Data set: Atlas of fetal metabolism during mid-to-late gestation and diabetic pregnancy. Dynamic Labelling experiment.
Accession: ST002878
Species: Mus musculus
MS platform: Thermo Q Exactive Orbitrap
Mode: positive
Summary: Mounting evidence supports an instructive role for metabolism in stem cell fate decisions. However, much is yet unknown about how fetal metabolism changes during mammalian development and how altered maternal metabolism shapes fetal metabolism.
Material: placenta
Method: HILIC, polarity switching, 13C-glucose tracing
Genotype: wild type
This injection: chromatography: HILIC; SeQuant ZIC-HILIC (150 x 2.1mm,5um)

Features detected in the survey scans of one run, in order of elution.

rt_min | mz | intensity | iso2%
16.01 | 276.8310 | 4.3e4 | -
16.01 | 436.7248 | 4.3e4 | -
16.01 | 414.7428 | 4.2e4 | -
16.01 | 452.6987 | 3.8e4 | -
16.01 | 234.8393 | 3.8e4 | -
16.01 | 372.7513 | 3.3e4 | -
16.01 | 514.6989 | 3.1e4 | -
16.01 | 376.7870 | 2.7e4 | -
16.01 | 398.7689 | 2.6e4 | -
16.01 | 576.6993 | 2.5e4 | -
16.01 | 536.6809 | 2.3e4 | -
16.01 | 574.6364 | 2.2e4 | -
16.01 | 552.6547 | 2.1e4 | -
16.01 | 218.8656 | 2.1e4 | -
16.01 | 492.6908 | 2.0e4 | -
16.01 | 416.7408 | 1.9e4 | -
16.01 | 454.6968 | 1.8e4 | -
16.01 | 676.6541 | 1.7e4 | -
16.01 | 636.6367 | 1.7e4 | -
16.01 | 560.7252 | 1.7e4 | -
16.01 | 516.6970 | 1.7e4 | -
16.01 | 232.0400 | 1.6e4 | -
16.01 | 508.6645 | 1.6e4 | -
16.01 | 652.6107 | 1.5e4 | -
16.01 | 476.7427 | 1.4e4 | -
16.01 | 698.6365 | 1.4e4 | -
16.01 | 576.6346 | 1.3e4 | -
16.01 | 736.5926 | 1.3e4 | -
16.01 | 277.0943 | 1.3e4 | -
16.01 | 278.8290 | 1.3e4 | -
16.01 | 578.6969 | 1.2e4 | -
16.01 | 714.6106 | 1.1e4 | -
16.01 | 318.7827 | 1.1e4 | -
16.01 | 98.9262 | 1.1e4 | -
16.01 | 200.9208 | 1.0e4 | -
16.01 | 798.5930 | 1.0e4 | -
16.01 | 510.6634 | 9.9e3 | -
16.01 | 800.5905 | 9.9e3 | -
16.01 | 545.6670 | 9.5e3 | -
16.01 | 172.9191 | 9.4e3 | -
16.01 | 378.7847 | 9.0e3 | -
16.01 | 562.7232 | 8.8e3 | -
16.01 | 600.6790 | 8.7e3 | -
16.01 | 838.5483 | 8.7e3 | -
16.01 | 660.6808 | 8.7e3 | -
16.01 | 638.6353 | 8.6e3 | -
16.01 | 774.5482 | 8.4e3 | -
16.01 | 400.7669 | 8.4e3 | -
16.01 | 638.6986 | 8.0e3 | -
16.01 | 714.5454 | 7.7e3 | -
16.01 | 478.7407 | 7.6e3 | -
16.01 | 776.5463 | 7.2e3 | -
16.01 | 760.6363 | 7.0e3 | -
16.01 | 160.8941 | 6.8e3 | -
16.01 | 898.5469 | 6.3e3 | -
16.01 | 80.9543 | 5.9e3 | -
16.01 | 164.8975 | 5.8e3 | -
16.01 | 676.5896 | 5.7e3 | -
16.01 | 587.6567 | 5.1e3 | -
16.01 | 254.8644 | 4.4e3 | -
16.01 | 662.6786 | 4.1e3 | -
16.01 | 141.0657 | 3.5e3 | -
16.01 | 105.0701 | 3.3e3 | -
16.06 | 421.1724 | 4.0e4 | -
16.06 | 332.1613 | 3.9e4 | -
16.06 | 160.9667 | 2.0e4 | -
16.06 | 614.6538 | 1.8e4 | -
16.06 | 590.6106 | 1.8e4 | -
16.06 | 598.6803 | 1.6e4 | -
16.06 | 554.6524 | 1.4e4 | -
16.06 | 494.6891 | 1.2e4 | -
16.06 | 210.0889 | 1.2e4 | -
16.06 | 616.6524 | 1.2e4 | -
16.06 | 288.0062 | 1.0e4 | -
16.06 | 140.9174 | 1.0e4 | -
16.06 | 592.6086 | 9.9e3 | -
16.06 | 674.5928 | 9.9e3 | -
16.06 | 712.5476 | 9.1e3 | -
16.06 | 391.1619 | 8.5e3 | -
16.06 | 738.5910 | 8.3e3 | -
16.06 | 700.6357 | 7.3e3 | -
16.06 | 299.9464 | 6.0e3 | -
16.06 | 156.0419 | 5.5e3 | -
16.06 | 228.8855 | 5.2e3 | -
16.06 | 632.5995 | 4.8e3 | -
16.06 | 171.1087 | 3.0e3 | -
16.12 | 138.9193 | 6.5e4 | -
16.12 | 498.7251 | 2.3e4 | -
16.12 | 538.6788 | 1.5e4 | -
16.12 | 500.7230 | 1.0e4 | -
16.12 | 836.5500 | 9.8e3 | -
16.12 | 658.6177 | 9.5e3 | -
16.12 | 351.1306 | 6.2e3 | -
16.12 | 660.6158 | 5.8e3 | -
16.12 | 616.6256 | 5.6e3 | -
16.12 | 157.1222 | 3.4e3 | -
16.12 | 185.1171 | 3.3e3 | -
16.18 | 420.7507 | 3.7e4 | -
16.18 | 558.6628 | 2.2e4 | -
16.18 | 476.7172 | 1.9e4 | -
16.18 | 520.7069 | 1.8e4 | -
16.18 | 382.7949 | 1.6e4 | -
16.18 | 482.7509 | 1.4e4 | -
16.18 | 422.7486 | 1.4e4 | -
16.18 | 582.7061 | 1.0e4 | -
16.18 | 522.7045 | 7.3e3 | -
16.23 | 282.8389 | 1.0e5 | -
16.23 | 404.7768 | 3.6e4 | -
16.23 | 284.8370 | 2.4e4 | -
16.23 | 542.6888 | 2.0e4 | -
16.23 | 460.7433 | 1.8e4 | -
16.23 | 340.8035 | 1.7e4 | -
16.23 | 212.9116 | 5.7e3 | -
16.23 | 126.1026 | 4.5e3 | -
16.23 | 235.1691 | 3.5e3 | -
16.29 | 306.8574 | 8.0e4 | -
16.29 | 322.8313 | 7.5e4 | -
16.29 | 200.8936 | 4.8e4 | -
16.29 | 388.8029 | 4.8e4 | -
16.29 | 428.7953 | 2.8e4 | -
16.29 | 494.7670 | 2.2e4 | -
16.29 | 268.8631 | 1.5e4 | -
16.29 | 350.8471 | 1.0e4 | -
16.29 | 182.9486 | 3.9e3 | -
16.35 | 72.0814 | 9.1e4 | -
16.35 | 184.9197 | 5.5e4 | -
16.35 | 372.8291 | 4.6e4 | -
16.35 | 412.8212 | 2.8e4 | -
16.35 | 478.7931 | 2.3e4 | -
16.35 | 196.9379 | 1.0e4 | -
16.35 | 156.9452 | 7.9e3 | -
16.35 | 180.9038 | 6.4e3 | -
16.35 | 267.9987 | 5.6e3 | -
16.35 | 316.8704 | 4.8e3 | -
16.35 | 81.0452 | 4.2e3 | -
16.35 | 302.9015 | 4.0e3 | -
16.35 | 144.1381 | 3.5e3 | -
16.35 | 136.1119 | 3.2e3 | -
16.40 | 290.8835 | 1.0e5 | -
16.40 | 356.8551 | 5.1e4 | -
16.40 | 396.8476 | 3.3e4 | -
16.40 | 462.8190 | 2.5e4 | -
16.40 | 518.7853 | 1.0e4 | -
16.40 | 334.8734 | 9.6e3 | -
16.40 | 418.8551 | 9.0e3 | -
16.40 | 252.8893 | 7.7e3 | -
16.40 | 224.9119 | 7.4e3 | -
16.40 | 292.8818 | 7.3e3 | -
16.40 | 440.8369 | 6.8e3 | -
16.40 | 242.8780 | 6.1e3 | -
16.40 | 202.8855 | 6.0e3 | -
16.40 | 128.9577 | 5.8e3 | -
16.40 | 404.8243 | 4.3e3 | -
16.40 | 132.1018 | 4.1e3 | -
16.40 | 186.9178 | 4.0e3 | -
16.40 | 373.9621 | 4.0e3 | -
16.40 | 139.1228 | 3.8e3 | -
16.40 | 282.8705 | 3.7e3 | -
16.40 | 229.1989 | 3.3e3 | -
16.40 | 83.0860 | 2.6e3 | -
16.45 | 568.7823 | 1.3e4 | -
16.45 | 502.8116 | 1.3e4 | -
16.45 | 112.0759 | 7.5e3 | -
16.45 | 112.1085 | 6.1e3 | -
16.45 | 524.8188 | 4.2e3 | -
16.45 | 168.1381 | 3.2e3 | -
16.45 | 138.0660 | 2.9e3 | -
16.51 | 486.8376 | 1.6e4 | -
16.51 | 208.9386 | 1.2e4 | -
16.51 | 128.9485 | 6.5e3 | -
16.51 | 508.8451 | 5.3e3 | -
16.51 | 530.8263 | 4.8e3 | -
16.51 | 296.9176 | 4.8e3 | -
16.51 | 195.1379 | 4.7e3 | -
16.51 | 251.1597 | 4.3e3 | -
16.51 | 291.1696 | 3.0e3 | -
16.57 | 109.1014 | 5.1e4 | -
16.57 | 380.8736 | 4.1e4 | -
16.57 | 446.8453 | 2.6e4 | -
16.57 | 318.8994 | 1.4e4 | -
16.57 | 552.8094 | 1.2e4 | -
16.57 | 286.9276 | 6.7e3 | -
16.57 | 314.9023 | 5.5e3 | -
16.57 | 592.8005 | 4.5e3 | -
16.57 | 147.1126 | 4.5e3 | -
16.57 | 173.0919 | 4.4e3 | -
16.57 | 658.7718 | 4.4e3 | -
16.57 | 314.1784 | 4.2e3 | -
16.57 | 592.8266 | 4.2e3 | -
16.57 | 128.9471 | 3.7e3 | -
16.57 | 90.0554 | 3.6e3 | -
16.57 | 200.1643 | 3.5e3 | -
16.57 | 570.8454 | 3.1e3 | -
16.63 | 168.9458 | 8.9e4 | -
16.63 | 340.8812 | 7.5e4 | -
16.63 | 402.8814 | 1.1e4 | -
16.63 | 424.8630 | 9.9e3 | -
16.63 | 112.1163 | 7.0e3 | -
16.63 | 550.8097 | 5.7e3 | -
16.63 | 332.8678 | 4.9e3 | -
